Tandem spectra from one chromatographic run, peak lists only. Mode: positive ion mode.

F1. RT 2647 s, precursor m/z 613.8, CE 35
peak_list <- data.frame(mz = c(306.5, 307.3, 595.6, 473.2, 256.9, 415.3, 397.2, 327.4, 594.9, 591.5, 305.6, 308.4, 255.8, 447.0, 265.2, 523.9, 569.5, 455.2),
  intensity = c(9999, 9315, 6454, 5014, 4506, 4489, 4074, 3244, 2868, 2719, 2697, 2241, 2160, 2147, 2066, 1747, 1571, 1460))

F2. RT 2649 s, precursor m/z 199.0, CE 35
peak_list <- data.frame(mz = c(157.9, 82.9, 111.0, 96.9, 181.1, 68.8, 106.9, 94.9, 93.0, 99.9, 121.0, 128.1, 80.9, 114.0, 163.1, 157.3, 110.3, 71.9),
  intensity = c(9999, 7089, 5346, 4751, 4592, 3584, 3549, 3047, 2932, 2754, 2600, 2064, 2009, 1930, 1903, 1531, 1504, 1432))

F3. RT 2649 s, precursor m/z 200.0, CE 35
peak_list <- data.frame(mz = c(158.8, 182.0),
  intensity = c(9999, 734))

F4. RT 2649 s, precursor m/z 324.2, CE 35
peak_list <- data.frame(mz = c(269.2, 268.1, 307.1),
  intensity = c(9999, 3086, 774))

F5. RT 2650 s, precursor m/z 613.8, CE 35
peak_list <- data.frame(mz = c(307.4, 305.6, 595.2, 415.1, 455.3, 473.1, 542.0, 560.1, 427.4, 537.4, 596.4, 571.0, 213.0, 590.4, 559.0, 415.7, 568.7, 369.0),
  intensity = c(9999, 9564, 9076, 6176, 5820, 5346, 5019, 4765, 3757, 3742, 3559, 3181, 3108, 3093, 2666, 2629, 2553, 2389))

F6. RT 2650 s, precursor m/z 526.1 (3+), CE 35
peak_list <- data.frame(mz = c(509.1, 327.1, 507.9, 366.8, 489.2, 237.3, 699.0, 385.3, 299.1, 504.9, 421.0, 192.9, 177.0, 392.3, 483.0, 205.0, 427.1, 281.2),
  intensity = c(9999, 4504, 4460, 3811, 3618, 3337, 2976, 2379, 2064, 2019, 1922, 1692, 1597, 1545, 1445, 1404, 1349, 1295))

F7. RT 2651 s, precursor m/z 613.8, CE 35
peak_list <- data.frame(mz = c(307.3, 455.2, 572.6, 305.4, 349.6, 221.1, 595.8, 490.3, 541.5, 325.4, 504.5, 415.2, 397.2, 596.5, 573.6, 583.8, 570.1, 402.5),
  intensity = c(9999, 3723, 3022, 2829, 2381, 2184, 2103, 2054, 1802, 1704, 1678, 1501, 1472, 1274, 1258, 1257, 1256, 1129))

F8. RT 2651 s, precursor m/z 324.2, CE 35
peak_list <- data.frame(mz = c(269.1, 268.1, 307.0),
  intensity = c(9999, 3032, 459))

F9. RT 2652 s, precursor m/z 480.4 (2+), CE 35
peak_list <- data.frame(mz = c(462.1, 463.1, 435.3, 419.1, 336.2, 399.3, 465.0, 367.5, 439.1, 451.7, 649.2, 336.9, 438.4, 433.8, 191.1, 403.9, 282.2, 283.2),
  intensity = c(9999, 5986, 3801, 2353, 1810, 1709, 1384, 1055, 1020, 918, 909, 902, 846, 837, 799, 799, 792, 661))

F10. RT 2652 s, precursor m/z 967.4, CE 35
peak_list <- data.frame(mz = c(967.5, 880.3, 965.2, 941.1, 313.1),
  intensity = c(9999, 8730, 4914, 2489, 2344))

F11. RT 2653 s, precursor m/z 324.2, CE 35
peak_list <- data.frame(mz = c(269.2, 268.1, 307.1),
  intensity = c(9999, 3444, 616))

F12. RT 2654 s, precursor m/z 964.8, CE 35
peak_list <- data.frame(mz = c(818.7, 537.8),
  intensity = c(9999, 6586))

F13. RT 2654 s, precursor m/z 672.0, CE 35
peak_list <- data.frame(mz = c(625.6, 627.0, 671.8, 309.1, 419.6, 636.1, 648.8, 615.8, 352.3, 647.9, 333.3, 653.9, 653.2, 613.5, 541.0, 626.3, 369.2, 353.3),
  intensity = c(9999, 4033, 3816, 3549, 3047, 2900, 2873, 2729, 2494, 2450, 2218, 1775, 1643, 1594, 1593, 1589, 1577, 1506))

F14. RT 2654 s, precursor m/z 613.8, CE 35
peak_list <- data.frame(mz = c(307.2, 491.9, 597.1, 533.0, 455.1, 415.3, 558.8, 399.3, 328.9, 539.1, 323.2, 339.5, 397.2, 349.4, 599.7, 316.4, 411.6, 355.8),
  intensity = c(9999, 4909, 4379, 4099, 3999, 3908, 3769, 3340, 2888, 2534, 2309, 2003, 2002, 1985, 1878, 1835, 1616, 1452))

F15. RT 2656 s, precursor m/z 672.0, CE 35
peak_list <- data.frame(mz = c(455.4, 263.0, 416.3, 653.9, 617.9, 607.9, 662.7, 653.0, 636.2, 389.8, 353.3, 513.2, 613.6, 314.9, 413.3, 599.8, 504.5, 630.8),
  intensity = c(9999, 9921, 7289, 7099, 6059, 5683, 5483, 5410, 5336, 5229, 5224, 5107, 5029, 3979, 3864, 3786, 3740, 3730))

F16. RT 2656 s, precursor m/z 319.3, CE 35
peak_list <- data.frame(mz = c(179.0, 301.1, 277.9, 198.6, 302.1, 256.6, 116.9, 140.8, 150.9, 282.9, 273.1, 165.0, 295.8, 102.9, 118.7, 297.1, 213.0, 237.0),
  intensity = c(9999, 9745, 2688, 1699, 1543, 1424, 1251, 1054, 850, 820, 780, 769, 653, 622, 583, 520, 517, 498))

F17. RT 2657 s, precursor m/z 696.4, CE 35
peak_list <- data.frame(mz = c(679.4, 678.8, 635.3, 441.1, 667.8, 389.3, 223.3, 573.5),
  intensity = c(9999, 987, 964, 502, 452, 432, 429, 422))

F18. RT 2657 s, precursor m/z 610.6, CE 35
peak_list <- data.frame(mz = c(592.3, 593.4, 610.2, 538.5, 475.2, 185.5, 564.7, 582.7, 571.9, 355.1, 565.4, 337.5, 590.1, 497.9, 197.3, 473.2, 313.1, 574.6),
  intensity = c(9999, 9511, 6269, 5893, 4785, 4047, 3764, 3745, 3383, 2810, 2622, 2614, 2527, 2524, 2107, 1914, 1716, 1626))

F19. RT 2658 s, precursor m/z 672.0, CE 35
peak_list <- data.frame(mz = c(653.5, 613.6, 635.7, 592.9, 248.8, 654.8, 266.9, 439.5, 265.0, 627.9, 505.1, 317.3, 353.2, 218.9, 513.3, 415.3, 494.1, 473.3),
  intensity = c(9999, 4709, 4196, 4065, 4047, 3552, 3425, 3039, 2717, 2658, 2228, 1676, 1213, 986, 957, 950, 881, 865))

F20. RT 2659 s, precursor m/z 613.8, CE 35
peak_list <- data.frame(mz = c(613.4, 595.1, 307.3, 349.4, 596.1, 568.5, 415.4, 567.8, 220.6, 309.3, 484.2, 593.9, 455.3, 578.1, 500.6, 515.9, 549.0, 509.8),
  intensity = c(9999, 6533, 6000, 3444, 3322, 3249, 3047, 2176, 1833, 1698, 1683, 1660, 1618, 1611, 1429, 1405, 1295, 1261))

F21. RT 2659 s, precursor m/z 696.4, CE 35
peak_list <- data.frame(mz = c(679.4, 309.2, 397.1, 573.2, 511.5),
  intensity = c(9999, 518, 453, 413, 406))

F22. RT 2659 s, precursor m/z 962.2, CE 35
peak_list <- data.frame(mz = c(789.3, 943.7, 822.4),
  intensity = c(9999, 8363, 6537))

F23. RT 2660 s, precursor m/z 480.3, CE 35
peak_list <- data.frame(mz = c(463.5, 471.2, 271.1, 440.5, 458.9, 283.5, 254.4, 454.0, 462.8, 461.9, 336.6, 438.5, 435.6, 232.8, 241.0, 399.2, 437.4, 367.5),
  intensity = c(9999, 9076, 8661, 7919, 7167, 3657, 3444, 3183, 2995, 2783, 2303, 2130, 1821, 1802, 1793, 1708, 1688, 1623))

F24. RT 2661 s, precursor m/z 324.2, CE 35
peak_list <- data.frame(mz = c(268.1),
  intensity = c(9999))

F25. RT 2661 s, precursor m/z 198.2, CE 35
peak_list <- data.frame(mz = c(96.9, 82.9, 94.9, 121.0, 68.9, 92.9, 107.0, 80.9, 114.0, 99.9, 110.9, 128.0, 180.1, 66.9, 72.0, 78.9, 125.0, 109.0),
  intensity = c(9999, 8974, 4860, 4860, 4846, 4846, 4780, 4643, 4043, 3557, 3261, 2580, 2361, 2175, 2015, 1970, 1669, 1429))

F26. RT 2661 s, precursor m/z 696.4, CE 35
peak_list <- data.frame(mz = c(679.3, 678.7, 396.9, 484.8, 308.9, 693.4, 591.1),
  intensity = c(9999, 1678, 579, 485, 471, 451, 440))

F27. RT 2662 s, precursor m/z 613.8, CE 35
peak_list <- data.frame(mz = c(455.1, 577.1, 355.1, 475.7, 297.1, 399.1, 613.6, 349.3, 412.1, 265.1, 569.8, 585.5, 397.1, 306.2, 371.2, 309.4, 411.1, 473.1),
  intensity = c(9999, 6362, 5468, 4780, 3918, 3457, 3415, 3352, 3217, 2888, 2817, 2810, 2671, 2602, 2553, 2546, 2541, 2499))

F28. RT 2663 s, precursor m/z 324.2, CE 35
peak_list <- data.frame(mz = c(268.1),
  intensity = c(9999))

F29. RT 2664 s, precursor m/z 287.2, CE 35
peak_list <- data.frame(mz = c(269.2, 245.8, 198.9, 223.0, 224.9, 175.0, 231.2, 212.8, 241.1, 133.0, 270.0, 205.0, 149.1, 267.1, 244.0, 229.2, 188.8, 171.3),
  intensity = c(9999, 3293, 1926, 1738, 1555, 1470, 1373, 1288, 1288, 1178, 832, 810, 743, 731, 727, 653, 619, 617))

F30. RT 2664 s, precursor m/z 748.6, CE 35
peak_list <- data.frame(mz = c(475.5, 748.6, 620.2, 689.4, 416.2, 732.5, 730.0, 703.6, 592.9, 647.9, 731.3, 701.6, 711.9),
  intensity = c(9999, 9403, 4880, 4113, 3815, 3768, 3706, 3038, 2618, 1926, 1655, 1515, 1382))

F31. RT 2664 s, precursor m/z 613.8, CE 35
peak_list <- data.frame(mz = c(595.0, 596.1, 471.6, 337.9, 306.3, 473.1, 535.2, 572.5, 279.0, 254.3, 577.6, 414.8, 515.3, 307.3, 285.0, 309.1, 575.7, 293.1),
  intensity = c(9999, 8676, 8017, 7709, 6264, 4038, 3510, 3484, 3330, 3217, 2771, 2274, 2145, 2003, 1914, 1784, 1708, 1507))

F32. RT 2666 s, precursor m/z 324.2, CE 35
peak_list <- data.frame(mz = c(268.1),
  intensity = c(9999))

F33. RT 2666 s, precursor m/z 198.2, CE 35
peak_list <- data.frame(mz = c(96.9, 82.9, 106.9, 69.0, 121.0, 92.9, 80.9, 94.9, 128.1, 99.9, 110.9, 113.9, 78.9, 180.1, 71.9, 125.0, 85.9, 109.0),
  intensity = c(9999, 7978, 5346, 4082, 3955, 3842, 3645, 3603, 3105, 2600, 2296, 2263, 2160, 2052, 1732, 1717, 1648, 1587))

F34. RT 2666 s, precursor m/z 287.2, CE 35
peak_list <- data.frame(mz = c(269.2, 246.0, 223.0, 199.1, 231.2, 225.0, 149.1, 215.1, 259.2, 123.1, 187.1, 245.1, 119.0, 175.0, 161.1, 203.0, 163.3, 147.0),
  intensity = c(9999, 2622, 1603, 1481, 1321, 1274, 1208, 915, 822, 798, 761, 709, 680, 664, 633, 608, 572, 544))

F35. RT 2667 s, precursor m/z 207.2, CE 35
peak_list <- data.frame(mz = c(150.9, 133.0, 145.0, 88.9, 189.1),
  intensity = c(9999, 5146, 2389, 1908, 1539))

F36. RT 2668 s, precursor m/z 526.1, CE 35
peak_list <- data.frame(mz = c(508.1, 367.0, 509.2, 177.1, 481.2, 498.3, 385.2, 506.4, 383.4, 490.2, 221.0, 266.8, 513.7, 296.3, 303.0, 482.9, 309.2, 327.1),
  intensity = c(9999, 9198, 9110, 3047, 3039, 3008, 2597, 2287, 2162, 1814, 1693, 1644, 1562, 1407, 1149, 1128, 1099, 1088))

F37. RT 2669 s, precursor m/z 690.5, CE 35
peak_list <- data.frame(mz = c(672.1, 690.6, 662.0, 670.1, 653.9, 673.0, 671.0, 407.4, 291.3, 561.0, 644.2, 381.4, 679.5, 675.9),
  intensity = c(9999, 3144, 2746, 1817, 1393, 1261, 1119, 1045, 941, 893, 882, 853, 633, 631))

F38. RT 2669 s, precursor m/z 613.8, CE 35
peak_list <- data.frame(mz = c(307.3, 572.6, 594.9, 305.6, 595.7, 314.9, 306.5, 596.8, 349.1, 567.9, 593.4, 455.4, 308.3, 495.3, 247.1, 473.0, 512.4, 235.2),
  intensity = c(9999, 8139, 7426, 7377, 4821, 3220, 3103, 3051, 2966, 2805, 2739, 2724, 1803, 1799, 1636, 1631, 1578, 1435))

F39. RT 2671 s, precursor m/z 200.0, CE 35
peak_list <- data.frame(mz = c(158.9, 182.0),
  intensity = c(9999, 701))

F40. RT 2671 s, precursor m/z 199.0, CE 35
peak_list <- data.frame(mz = c(157.8, 97.0, 82.9, 120.9, 181.1, 106.8, 111.0, 69.0, 92.9, 94.9, 81.0, 71.8, 66.9, 128.0, 83.9, 85.9, 78.8, 113.9),
  intensity = c(9999, 7563, 6435, 4760, 4362, 4284, 4191, 3581, 3152, 2756, 2644, 2109, 1875, 1815, 1794, 1736, 1720, 1666))

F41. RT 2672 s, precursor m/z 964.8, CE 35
peak_list <- data.frame(mz = c(965.0, 653.4, 773.0, 945.7),
  intensity = c(9999, 5107, 3820, 3103))

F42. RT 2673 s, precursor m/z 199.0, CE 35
peak_list <- data.frame(mz = c(158.0, 96.8, 111.0, 82.8, 180.9, 120.9, 106.9, 80.8, 68.9, 95.0, 100.0, 92.8, 128.0, 113.9, 163.1, 81.9, 125.0, 138.9),
  intensity = c(9999, 6904, 6777, 6357, 5356, 4953, 4143, 3535, 3144, 3020, 2839, 2267, 1726, 1712, 1684, 1573, 1415, 1345))

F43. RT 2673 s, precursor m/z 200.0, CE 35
peak_list <- data.frame(mz = c(158.8, 182.0),
  intensity = c(9999, 666))

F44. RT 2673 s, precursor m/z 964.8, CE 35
peak_list <- data.frame(mz = c(660.5, 918.8, 766.8, 946.2),
  intensity = c(9999, 1618, 1185, 1068))

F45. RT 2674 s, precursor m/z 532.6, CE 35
peak_list <- data.frame(mz = c(282.2, 515.1, 283.1, 496.0, 491.1, 437.0, 389.1, 381.3, 501.0, 514.1, 309.5, 268.5, 458.2, 484.0, 284.3, 294.5, 513.4, 433.0),
  intensity = c(9999, 7582, 2766, 2710, 1774, 1754, 1239, 1101, 1096, 978, 930, 820, 802, 771, 750, 749, 629, 594))

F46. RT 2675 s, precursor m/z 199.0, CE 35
peak_list <- data.frame(mz = c(157.9, 96.9, 82.9, 181.0, 68.9, 106.8, 110.9, 94.9, 121.0, 114.0, 80.8, 93.0, 99.9, 180.0, 171.1, 125.0, 83.9, 95.8),
  intensity = c(9999, 5639, 5366, 5014, 3037, 2807, 2800, 2788, 2585, 2578, 2400, 1999, 1976, 1456, 1391, 1335, 1167, 1129))

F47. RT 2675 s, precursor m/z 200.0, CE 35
peak_list <- data.frame(mz = c(158.9, 182.0),
  intensity = c(9999, 492))

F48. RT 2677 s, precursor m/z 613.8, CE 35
peak_list <- data.frame(mz = c(305.3, 307.3, 595.8, 593.0, 454.6, 594.9, 473.4, 198.9, 397.4, 425.3, 546.2, 571.3, 565.4, 351.4, 371.5, 567.5, 577.8, 349.6),
  intensity = c(9999, 9657, 6118, 2971, 2717, 2243, 2024, 2004, 1930, 1640, 1605, 1599, 1460, 1457, 1345, 1095, 1075, 1033))

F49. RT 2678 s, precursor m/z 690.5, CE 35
peak_list <- data.frame(mz = c(671.7, 658.6, 653.2, 634.2, 644.0, 395.1, 415.3, 557.0, 672.4, 661.4, 407.7, 504.7, 583.7, 603.7, 599.2, 639.8),
  intensity = c(9999, 9789, 7040, 5429, 4453, 4228, 4145, 4123, 3774, 3415, 3259, 3254, 2668, 2442, 2057, 1470))

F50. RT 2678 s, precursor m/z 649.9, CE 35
peak_list <- data.frame(mz = c(649.7, 632.3, 629.6, 594.1, 604.7, 594.7, 393.4, 383.5, 544.4, 536.2, 611.1, 602.4, 477.5, 553.3),
  intensity = c(9999, 5678, 5117, 2485, 1819, 1554, 1455, 1365, 1283, 1134, 1133, 795, 619, 316))

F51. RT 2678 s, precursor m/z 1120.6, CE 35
peak_list <- data.frame(mz = c(990.1, 890.4, 1120.4, 858.0, 897.7, 666.2, 878.2, 1013.1),
  intensity = c(9999, 3054, 1466, 1339, 1306, 1226, 1106, 865))

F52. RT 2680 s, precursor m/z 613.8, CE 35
peak_list <- data.frame(mz = c(596.2, 307.5, 586.8, 305.3, 306.3, 455.2, 467.0, 595.1, 415.6, 609.2, 569.7, 473.1, 283.1, 523.1, 611.9, 356.0, 568.2, 576.4),
  intensity = c(9999, 9765, 7782, 7411, 5302, 4089, 3769, 3672, 3647, 3625, 3259, 3200, 2639, 2497, 2071, 1517, 1515, 1310))

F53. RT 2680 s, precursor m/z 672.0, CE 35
peak_list <- data.frame(mz = c(617.6, 654.1, 631.0, 235.1, 627.2, 517.5, 630.2, 656.4, 636.7, 308.6, 653.3, 608.7, 513.2, 479.2, 636.0, 373.2, 572.9, 655.8),
  intensity = c(9999, 8368, 8168, 7304, 7172, 5873, 5688, 5449, 5361, 5180, 5161, 5073, 4987, 4951, 4880, 4873, 4267, 4060))

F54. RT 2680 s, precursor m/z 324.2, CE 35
peak_list <- data.frame(mz = c(269.2, 268.1, 307.1, 213.2),
  intensity = c(9999, 3308, 739, 478))

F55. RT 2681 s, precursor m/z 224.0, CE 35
peak_list <- data.frame(mz = c(182.9, 207.1, 200.9, 207.9),
  intensity = c(9999, 882, 631, 544))

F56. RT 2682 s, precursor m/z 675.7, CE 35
peak_list <- data.frame(mz = c(675.8, 359.3, 657.2, 629.8, 644.1, 643.3, 657.9, 580.2, 499.3, 629.0, 347.0, 505.3, 563.9, 391.0, 540.4, 573.7, 545.9, 560.9),
  intensity = c(9999, 8412, 6508, 5278, 5102, 5004, 3684, 3357, 3235, 3144, 3044, 2678, 1832, 1730, 1629, 1525, 1470, 1327))

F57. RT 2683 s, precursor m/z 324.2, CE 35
peak_list <- data.frame(mz = c(269.2, 268.2, 307.1),
  intensity = c(9999, 3071, 754))

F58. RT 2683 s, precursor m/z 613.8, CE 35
peak_list <- data.frame(mz = c(595.2, 307.1, 595.9, 567.5, 548.4, 322.3, 403.3, 585.9, 246.9, 305.6, 596.7, 577.1, 349.5, 335.0, 473.4, 353.1, 308.3, 568.8),
  intensity = c(9999, 9618, 4668, 4113, 2917, 1894, 1883, 1694, 1559, 1501, 1421, 1412, 1384, 1304, 1271, 1236, 1158, 1009))

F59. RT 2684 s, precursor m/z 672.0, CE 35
peak_list <- data.frame(mz = c(586.9, 644.5, 655.1, 265.2, 513.0, 391.3, 627.2, 415.4, 556.9, 583.8, 608.7, 389.6, 393.0, 371.3, 397.0, 320.9, 335.5, 509.3),
  intensity = c(9999, 9984, 7846, 7485, 7475, 5014, 4392, 4167, 3689, 3503, 3215, 3034, 2756, 2739, 2352, 2073, 1894, 1892))

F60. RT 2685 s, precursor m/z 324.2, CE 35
peak_list <- data.frame(mz = c(269.1, 268.1, 307.1),
  intensity = c(9999, 3059, 753))

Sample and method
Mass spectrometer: LTQ-FT (Thermo Fisher Scientific)
Sample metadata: a blank or control run
Dataset: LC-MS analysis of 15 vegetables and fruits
